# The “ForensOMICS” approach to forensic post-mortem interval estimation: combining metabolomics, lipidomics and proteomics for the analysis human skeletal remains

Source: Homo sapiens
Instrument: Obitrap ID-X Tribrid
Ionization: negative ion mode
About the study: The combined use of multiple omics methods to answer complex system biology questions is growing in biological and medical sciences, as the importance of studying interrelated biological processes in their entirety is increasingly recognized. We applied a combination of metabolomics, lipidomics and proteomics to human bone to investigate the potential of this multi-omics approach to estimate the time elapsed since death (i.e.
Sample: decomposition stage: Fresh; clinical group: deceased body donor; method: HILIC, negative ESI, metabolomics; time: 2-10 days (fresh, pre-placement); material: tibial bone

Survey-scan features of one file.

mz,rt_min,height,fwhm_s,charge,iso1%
873.606,6.24,9.4e4,19,-,-
493.461,6.24,8.7e4,6,1,34
945.665,6.24,7.3e4,24,-,-
737.555,6.24,6.8e4,12,1,45
885.605,6.24,6.4e4,12,-,-
1031.700,6.24,6.0e4,10,-,-
869.631,6.24,5.6e4,29,1,60
1063.686,6.24,5.1e4,13,1,61
846.615,6.24,4.8e4,10,-,-
1135.694,6.24,4.7e4,4,-,-
1059.729,6.24,4.6e4,23,-,-
766.553,6.24,4.6e4,7,-,-
675.388,6.25,8.2e4,169,-,-
801.586,6.25,7.8e4,10,-,-
697.409,6.25,5.1e4,4,-,-
1033.712,6.25,4.8e4,33,-,-
928.678,6.25,4.3e4,16,-,-
645.485,6.26,1.3e5,8,-,-
861.605,6.26,8.9e4,24,1,53
508.874,6.26,4.1e4,31,-,-
834.653,6.26,4.0e4,15,-,-
753.585,6.27,1.7e5,7,1,44
765.549,6.27,7.6e4,7,-,-
601.409,6.27,5.1e4,6,-,-
570.472,6.27,3.9e4,4,-,-
735.564,6.28,6.9e4,5,-,-
848.592,6.28,5.7e4,24,-,-
647.483,6.28,5.1e4,9,-,-
769.489,6.28,4.7e4,8,-,-
813.606,6.29,1.3e5,25,1,57
749.559,6.29,8.4e4,7,-,-
648.369,6.29,7.9e4,108,-,-
646.488,6.29,6.4e4,8,-,-
643.469,6.29,5.9e4,9,1,36
650.367,6.29,4.2e4,42,-,-
924.643,6.29,4.0e4,20,-,-
1090.707,6.29,4.0e4,14,-,-
907.648,6.31,2.1e5,9,1,60
1046.716,6.31,6.2e4,36,-,-
895.647,6.31,5.2e4,20,1,56
